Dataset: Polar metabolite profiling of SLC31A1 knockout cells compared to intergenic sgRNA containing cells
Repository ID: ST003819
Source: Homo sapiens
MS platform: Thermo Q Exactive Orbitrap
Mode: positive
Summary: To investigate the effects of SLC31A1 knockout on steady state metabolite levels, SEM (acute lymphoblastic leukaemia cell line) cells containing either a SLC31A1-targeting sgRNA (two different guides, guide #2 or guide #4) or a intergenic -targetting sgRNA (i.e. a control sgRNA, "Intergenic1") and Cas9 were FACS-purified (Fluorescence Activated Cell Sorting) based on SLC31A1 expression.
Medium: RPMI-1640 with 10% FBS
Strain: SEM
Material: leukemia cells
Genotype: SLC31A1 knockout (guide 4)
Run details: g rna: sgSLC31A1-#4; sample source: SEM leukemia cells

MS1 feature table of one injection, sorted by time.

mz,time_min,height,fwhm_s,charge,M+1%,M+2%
139.112,1.85,3.7e5,13,-,-,-
573.337,1.85,3.6e5,15,-,-,-
237.185,1.85,3.6e5,14,-,-,-
123.117,1.85,3.5e5,9,-,-,-
177.091,1.85,3.4e5,20,-,-,-
193.122,1.85,3.1e5,17,-,-,-
496.339,1.87,1.4e6,24,1,27,-
117.091,1.87,1.1e6,7,-,-,-
191.164,1.87,8.0e5,10,-,-,-
209.153,1.87,6.2e5,23,-,-,-
237.112,1.87,5.2e5,9,-,-,-
249.185,1.87,5.1e5,21,-,-,-
335.221,1.87,4.6e5,13,-,-,-
496.303,1.87,4.3e5,11,-,-,-
717.589,1.87,4.0e5,22,-,-,-
195.138,1.87,3.7e5,21,-,-,-
181.122,1.87,3.7e5,18,-,-,-
269.138,1.87,3.6e5,8,-,-,-
251.200,1.87,3.6e5,11,-,-,-
323.221,1.87,3.3e5,9,-,-,-
285.185,1.87,3.2e5,16,-,-,-
175.148,1.87,3.1e5,21,-,-,-
395.036,1.87,2.9e5,7,-,-,-
225.148,1.87,2.8e5,17,-,-,-
161.096,1.87,2.6e5,83,-,-,-
261.184,1.87,2.6e5,10,-,-,-
317.210,1.89,1.2e6,13,-,-,-
315.195,1.89,1.1e6,24,-,-,-
282.206,1.89,9.0e5,18,-,-,-
192.138,1.89,8.4e5,10,-,-,-
276.159,1.89,8.1e5,13,-,-,-
215.143,1.89,6.2e5,16,-,-,-
549.977,1.89,5.8e5,13,-,-,-
167.107,1.89,4.6e5,15,-,-,-
107.085,1.89,4.6e5,16,-,-,-
121.101,1.89,4.4e5,18,-,-,-
345.205,1.89,4.4e5,15,-,-,-
193.159,1.89,3.8e5,16,-,-,-
169.072,1.89,3.6e5,30,-,-,-
309.206,1.89,3.6e5,16,-,-,-
148.052,1.89,3.6e5,18,-,-,-
402.190,1.89,3.3e5,14,-,-,-
522.355,1.90,9.9e5,24,-,-,-
501.114,1.90,7.6e5,13,1,32,-
278.094,1.90,5.9e5,13,-,-,-
122.071,1.90,5.2e5,21,-,-,-
207.159,1.90,4.6e5,5,-,-,-
173.081,1.90,4.4e5,6,-,-,-
255.159,1.90,4.1e5,8,-,-,-
244.206,1.90,4.0e5,9,-,-,-
424.026,1.90,3.8e5,9,-,-,-
211.169,1.90,3.8e5,14,-,-,-
256.154,1.90,3.8e5,16,-,-,-
152.067,1.90,3.4e5,5,-,-,-
214.180,1.90,3.3e5,25,-,-,-
217.107,1.92,9.5e5,10,-,-,-
301.216,1.92,9.2e5,21,-,-,-
299.200,1.92,8.9e5,17,-,-,-
163.068,1.92,4.7e5,9,-,-,-
228.123,1.92,4.2e5,14,-,-,-
187.126,1.92,3.6e5,127,-,-,-
139.075,1.92,2.5e5,18,-,-,-
185.117,1.92,2.5e5,8,-,-,-
246.068,1.94,4.2e5,9,-,-,-
487.098,1.94,3.7e5,17,-,-,-
109.101,1.94,3.4e5,20,-,-,-
520.508,1.94,3.0e5,8,-,-,-
251.185,1.96,1.6e6,9,1,15,-
378.987,1.96,1.5e6,12,-,-,-
356.013,1.96,1.2e6,10,-,-,-
163.133,1.96,1.0e6,7,-,-,-
357.133,1.96,5.1e5,17,-,-,-
520.332,1.96,3.7e5,10,-,-,-
91.054,1.96,3.6e5,17,-,-,-
283.165,1.96,3.2e5,6,-,-,-
189.164,1.96,2.6e5,14,-,-,-
114.037,1.98,1.1e6,8,-,-,-
216.196,1.98,6.7e5,10,-,-,-
392.170,1.98,6.5e5,13,-,-,-
123.080,1.98,6.0e5,23,-,-,-
352.132,1.98,5.5e5,9,-,-,-
373.061,1.98,5.5e5,7,-,-,-
117.055,1.98,5.3e5,7,-,-,-
333.205,1.98,4.6e5,27,-,-,-
297.130,1.98,2.4e5,7,-,-,-
352.248,1.98,2.4e5,9,-,-,-
151.112,1.98,2.3e5,8,-,-,-
244.154,1.98,2.2e5,12,-,-,-
250.063,2.00,1.5e6,9,-,-,-
170.117,2.00,1.5e6,13,-,-,-
357.087,2.00,1.2e6,9,-,-,-
274.201,2.00,1.2e6,10,-,-,-
233.081,2.00,1.1e6,12,-,-,-
438.168,2.00,6.1e5,9,-,-,-
237.169,2.00,5.7e5,8,-,-,-
252.060,2.00,5.4e5,8,-,-,-
476.306,2.00,5.2e5,9,-,-,-
220.133,2.00,5.0e5,9,-,-,-
181.170,2.00,4.6e5,14,-,-,-
223.118,2.00,4.1e5,5,-,-,-
241.170,2.00,4.1e5,14,-,-,-
307.111,2.00,3.4e5,8,-,-,-
286.201,2.00,2.9e5,8,-,-,-
165.091,2.00,2.9e5,12,-,-,-
327.141,2.00,2.8e5,6,-,-,-
227.164,2.00,2.5e5,9,-,-,-
432.279,2.02,8.6e5,10,-,-,-
473.083,2.02,7.7e5,14,-,-,-
270.170,2.02,7.0e5,12,-,-,-
195.123,2.02,3.2e5,6,-,-,-
331.190,2.04,7.5e5,13,1,24,-
137.060,2.04,7.3e5,27,-,-,-
242.175,2.04,7.0e5,12,-,-,-
343.295,2.04,6.5e5,14,-,-,-
155.106,2.04,5.4e5,30,-,-,-
207.149,2.04,2.7e5,8,-,-,-
208.112,2.04,2.4e5,13,-,-,-
276.107,2.06,7.4e5,8,-,-,-
183.102,2.06,6.5e5,12,-,-,-
184.052,2.06,5.8e5,9,-,-,-
225.196,2.06,4.3e5,21,-,-,-
177.127,2.06,3.3e5,10,-,-,-
369.162,2.06,3.3e5,20,-,-,-
230.117,2.06,2.6e5,8,-,-,-
189.091,2.06,2.5e5,13,-,-,-
413.188,2.06,2.5e5,9,-,-,-
267.097,2.06,2.3e5,6,-,-,-
388.253,2.08,1.2e6,9,-,-,-
198.185,2.08,6.3e5,10,-,-,-
309.126,2.08,5.0e5,8,-,-,-
208.169,2.08,3.6e5,6,-,-,-
228.159,2.08,3.4e5,10,-,-,-
163.148,2.08,2.9e5,8,-,-,-
181.159,2.08,2.7e5,8,-,-,-
126.055,2.08,2.7e5,6,-,-,-
170.045,2.08,2.7e5,8,-,-,-
190.129,2.08,2.6e5,6,-,-,-
254.087,2.08,2.3e5,6,-,-,-
193.143,2.10,8.6e5,7,-,-,-
180.174,2.10,6.3e5,7,-,-,-
375.143,2.10,3.7e5,13,-,-,-
210.040,2.10,3.3e5,7,-,-,-
191.093,2.10,2.4e5,9,-,-,-
179.070,2.10,2.2e5,9,-,-,-
252.069,2.12,2.1e6,7,1,12,-
395.995,2.12,4.9e5,8,-,-,-
491.039,2.12,3.4e5,8,-,-,-
180.102,2.12,3.3e5,22,-,-,-
149.109,2.12,2.9e5,8,-,-,-
236.047,2.14,1.4e6,8,-,-,-
344.227,2.14,1.3e6,8,-,-,-
135.101,2.14,1.1e6,7,-,-,-
138.055,2.14,8.2e5,8,-,-,-
327.201,2.14,4.3e5,8,-,-,-
238.044,2.14,4.2e5,8,-,-,-
179.092,2.14,4.1e5,7,-,-,-
151.098,2.14,3.9e5,7,-,-,-
341.138,2.14,3.6e5,24,-,-,-
152.082,2.14,3.3e5,12,-,-,-
207.124,2.14,3.0e5,44,-,-,-
213.076,2.14,2.8e5,15,-,-,-
413.021,2.14,2.5e5,9,-,-,-
163.098,2.14,2.5e5,10,-,-,-
128.082,2.14,2.4e5,9,-,-,-
198.112,2.14,2.3e5,36,-,-,-
155.093,2.14,2.2e5,7,-,-,-
165.031,2.16,5.2e5,7,-,-,-
330.123,2.16,3.0e5,14,-,-,-
241.191,2.16,2.5e5,10,-,-,-
226.071,2.17,8.4e5,38,-,-,-
297.107,2.17,4.5e5,8,-,-,-
233.124,2.17,3.2e5,12,-,-,-
198.040,2.17,2.8e5,7,-,-,-
212.164,2.19,1.6e6,7,1,13,-
283.175,2.19,1.2e6,8,-,-,-
300.201,2.19,1.2e6,7,-,-,-
251.175,2.19,8.6e5,12,-,-,-
190.119,2.19,3.9e5,9,-,-,-
208.133,2.19,2.9e5,7,-,-,-
199.083,2.19,2.3e5,10,-,-,-
285.130,2.19,2.2e5,8,-,-,-
85.076,2.21,1.4e6,5,-,-,-
183.076,2.21,1.1e6,8,-,-,-
299.076,2.21,8.5e5,7,-,-,-
212.055,2.21,7.9e5,8,-,-,-
241.034,2.21,5.4e5,8,-,-,-
230.175,2.21,4.7e5,8,-,-,-
352.115,2.21,4.4e5,14,-,-,-
171.065,2.21,4.0e5,6,-,-,-
237.160,2.21,3.6e5,9,-,-,-
310.248,2.21,2.9e5,9,-,-,-
221.044,2.21,2.7e5,5,-,-,-
485.083,2.21,2.6e5,7,-,-,-
253.104,2.21,2.3e5,9,-,-,-
156.081,2.21,2.2e5,7,-,-,-
151.087,2.23,1.4e6,7,-,-,-
427.095,2.23,1.4e6,7,1,20,-
516.008,2.23,7.5e5,9,1,25,50
451.062,2.23,6.0e5,6,-,-,-
263.102,2.23,5.3e5,8,-,-,-
193.133,2.23,5.1e5,90,-,-,-
389.188,2.23,3.7e5,14,-,-,-
440.204,2.23,2.7e5,9,-,-,-
430.215,2.23,2.4e5,13,-,-,-
206.081,2.23,2.3e5,24,-,-,-
387.173,2.23,2.3e5,13,-,-,-
227.102,2.25,2.0e6,8,-,-,-
174.149,2.25,1.4e6,7,-,-,-
256.175,2.25,1.0e6,6,-,-,-
336.064,2.25,8.2e5,15,-,-,-
313.967,2.25,5.6e5,7,-,-,-
262.151,2.25,4.6e5,6,-,-,-
355.147,2.25,4.3e5,8,-,-,-
284.133,2.25,3.8e5,5,-,-,-
305.156,2.25,3.8e5,7,-,-,-
139.123,2.25,3.6e5,13,-,-,-
204.021,2.25,3.6e5,5,-,-,-
156.138,2.25,2.7e5,17,-,-,-
220.060,2.25,2.5e5,16,-,-,-
228.050,2.25,2.5e5,6,-,-,-
213.160,2.25,2.3e5,14,-,-,-
269.185,2.25,2.2e5,7,-,-,-
365.008,2.27,7.9e5,17,-,-,-
198.149,2.27,7.0e5,6,-,-,-
135.092,2.27,6.3e5,6,-,-,-
256.081,2.27,5.5e5,8,-,-,-
267.170,2.27,5.1e5,8,-,-,-
325.136,2.27,5.1e5,8,-,-,-
357.162,2.27,4.4e5,9,-,-,-
183.149,2.27,4.4e5,9,-,-,-
227.988,2.27,3.8e5,6,-,-,-
196.097,2.27,3.4e5,9,-,-,-
164.082,2.27,3.3e5,10,-,-,-
216.123,2.27,3.1e5,8,-,-,-
346.183,2.27,2.6e5,13,-,-,-
186.112,2.27,2.4e5,7,-,-,-
273.108,2.27,2.3e5,7,-,-,-
334.183,2.27,2.3e5,17,-,-,-
140.082,2.29,1.0e6,9,-,-,-
101.071,2.29,8.7e5,8,-,-,-
112.087,2.29,7.7e5,12,-,-,-
73.076,2.29,7.5e5,7,-,-,-
137.082,2.29,6.8e5,10,-,-,-
367.005,2.29,4.7e5,17,-,-,-
154.097,2.29,4.5e5,7,-,-,-
136.087,2.29,4.2e5,8,-,-,-
102.066,2.29,3.8e5,10,-,-,-
156.077,2.29,3.8e5,9,-,-,-
138.066,2.29,3.4e5,14,-,-,-
117.066,2.29,3.3e5,7,-,-,-
170.092,2.29,3.2e5,8,-,-,-
194.104,2.29,2.9e5,8,-,-,-
149.082,2.29,2.9e5,8,-,-,-
169.108,2.29,2.7e5,8,-,-,-
165.077,2.29,2.6e5,8,-,-,-
165.113,2.29,2.6e5,27,-,-,-
191.092,2.29,2.6e5,10,-,-,-
197.128,2.29,2.4e5,12,-,-,-
113.071,2.29,2.4e5,24,-,-,-
206.104,2.29,2.4e5,7,-,-,-
206.066,2.29,2.4e5,9,-,-,-
128.082,2.29,2.3e5,9,-,-,-
169.061,2.29,2.3e5,13,-,-,-
142.061,2.29,2.3e5,7,-,-,-
181.108,2.29,2.3e5,8,-,-,-
143.082,2.29,2.2e5,10,-,-,-
209.103,2.29,2.1e5,8,-,-,-
131.082,2.29,2.1e5,12,-,-,-
125.107,2.31,3.2e5,18,-,-,-
141.077,2.31,2.7e5,8,-,-,-
195.088,2.31,2.2e5,13,-,-,-
125.082,2.33,3.5e5,20,-,-,-
212.149,2.33,3.4e5,10,-,-,-
177.112,2.33,2.7e5,15,-,-,-
166.086,2.33,2.2e5,60,-,-,-
202.053,2.35,9.0e5,12,-,-,-
221.092,2.37,1.0e6,16,1,16,-
204.087,2.37,5.2e5,15,-,-,-
133.086,2.39,4.4e5,14,-,-,-
241.071,2.39,3.4e5,22,-,-,-
178.123,2.41,1.4e6,119,-,-,-
190.098,2.41,4.4e5,13,-,-,-
152.082,2.41,3.5e5,18,-,-,-
85.076,2.43,9.9e5,9,-,-,-
167.074,2.43,8.0e5,13,-,-,-
167.024,2.43,3.5e5,12,-,-,-
199.071,2.44,1.6e6,14,1,8,-
194.085,2.44,5.6e5,92,-,-,-
239.066,2.44,2.7e5,18,-,-,-
199.144,2.44,2.3e5,15,-,-,-
136.063,2.46,1.8e6,12,-,-,-
120.068,2.46,7.1e5,13,-,-,-
169.133,2.46,6.9e5,14,-,-,-
383.217,2.46,4.1e5,98,-,-,-
271.055,2.46,3.8e5,10,-,-,-
193.078,2.46,2.8e5,13,-,-,-
150.055,2.48,8.9e5,12,-,-,-
168.079,2.48,7.4e5,12,-,-,-
136.039,2.48,7.0e5,21,-,-,-
124.076,2.48,5.5e5,14,-,-,-
301.118,2.48,5.0e5,17,1,27,-
255.134,2.48,4.2e5,18,-,-,-
198.053,2.48,4.1e5,10,-,-,-
126.091,2.48,2.9e5,66,-,-,-
226.107,2.48,2.2e5,74,-,-,-
182.081,2.50,1.9e6,15,1,9,-
222.052,2.50,6.5e5,10,-,-,-
332.331,2.50,4.0e5,42,-,-,-
167.072,2.50,3.5e5,14,-,-,-
172.097,2.50,3.0e5,67,-,-,-
193.097,2.50,2.9e5,24,-,-,-
308.069,2.50,2.7e5,20,-,-,-
167.141,2.50,2.2e5,9,-,-,-
148.060,2.52,5.6e5,10,-,-,-
201.076,2.54,2.9e5,22,-,-,-
224.055,2.54,2.2e5,30,-,-,-
138.091,2.56,8.3e5,13,-,-,-
148.087,2.56,8.0e5,12,-,-,-
268.960,2.56,7.2e5,61,-,-,-
287.138,2.58,2.8e5,16,-,-,-
127.039,2.60,7.0e5,14,-,-,-
107.060,2.60,5.7e5,12,-,-,-
154.086,2.60,5.3e5,60,-,-,-
227.055,2.60,2.8e5,17,-,-,-
277.199,2.60,2.2e5,62,-,-,-
241.082,2.62,8.9e5,20,-,-,-
127.050,2.62,6.5e5,12,-,-,-
233.092,2.62,3.8e5,45,-,-,-
250.051,2.62,3.4e5,60,-,-,-
339.118,2.62,2.3e5,35,-,-,-
116.016,2.62,2.2e5,23,-,-,-
207.076,2.64,8.2e5,23,-,-,-
183.113,2.64,5.0e5,18,-,-,-
165.048,2.64,2.7e5,10,-,-,-
229.071,2.64,2.5e5,30,-,-,-
182.045,2.66,1.6e6,17,1,10,-
110.060,2.66,1.0e6,13,-,-,-
170.045,2.66,7.2e5,16,-,-,-
168.123,2.66,6.4e5,12,-,-,-
245.065,2.66,4.5e5,18,-,-,-
89.060,2.66,3.9e5,12,-,-,-
210.013,2.66,3.8e5,15,-,-,-
222.076,2.66,3.4e5,74,-,-,-
254.102,2.66,3.1e5,71,-,-,-
185.044,2.66,2.4e5,20,-,-,-
188.055,2.66,2.4e5,16,-,-,-
214.071,2.68,1.9e6,17,1,10,-
208.016,2.68,1.1e6,15,-,-,-
172.116,2.68,7.6e5,73,-,-,-
279.097,2.68,4.7e5,21,-,-,-
142.086,2.68,3.9e5,55,-,-,-
397.155,2.68,2.9e5,25,-,-,-
437.046,2.69,5.7e5,21,-,-,-
195.065,2.69,2.3e5,20,-,-,-
130.086,2.71,4.8e5,17,-,-,-
206.139,2.71,4.7e5,13,-,-,-
122.024,2.71,2.5e5,12,-,-,-
155.118,2.71,2.5e5,53,-,-,-
153.066,2.73,2.0e6,21,1,8,-
169.050,2.73,1.0e6,16,-,-,-
294.054,2.73,8.4e5,21,-,-,-
194.081,2.73,5.0e5,24,-,-,-
568.991,2.73,4.5e5,21,-,-,-
298.097,2.75,6.4e5,14,-,-,-
131.081,2.75,5.0e5,12,-,-,-
304.299,2.75,2.5e5,44,-,-,-
366.075,2.77,1.6e6,27,1,18,-
242.066,2.77,8.7e5,32,-,-,-
185.128,2.77,4.7e5,14,-,-,-
163.050,2.77,2.6e5,18,-,-,-
236.103,2.77,2.5e5,15,-,-,-
250.092,2.77,2.3e5,17,-,-,-
229.154,2.77,2.2e5,47,-,-,-
218.066,2.79,7.0e5,10,-,-,-
223.108,2.79,3.8e5,28,-,-,-
161.071,2.79,2.8e5,31,-,-,-
217.107,2.79,2.5e5,28,-,-,-
192.113,2.79,2.3e5,12,-,-,-
234.077,2.81,1.4e6,63,-,-,-
313.175,2.81,4.7e5,84,-,-,-
240.047,2.81,4.5e5,10,-,-,-
304.102,2.81,3.3e5,17,-,-,-
213.123,2.81,2.9e5,35,-,-,-
365.206,2.81,2.7e5,145,-,-,-
395.139,2.81,2.7e5,15,-,-,-
211.060,2.81,2.6e5,17,-,-,-
96.044,2.83,2.1e6,9,-,-,-
133.076,2.83,1.0e6,16,-,-,-
193.061,2.83,4.8e5,18,-,-,-
317.141,2.83,2.5e5,12,-,-,-
243.134,2.83,2.3e5,21,-,-,-
124.063,2.85,1.2e6,15,-,-,-
244.081,2.85,9.6e5,24,-,-,-
154.097,2.85,8.4e5,17,-,-,-
259.055,2.85,3.8e5,12,-,-,-
249.087,2.85,3.7e5,32,-,-,-
218.048,2.85,3.0e5,12,-,-,-
235.107,2.85,2.7e5,37,-,-,-
181.078,2.85,2.5e5,12,-,-,-
257.149,2.85,2.4e5,89,-,-,-
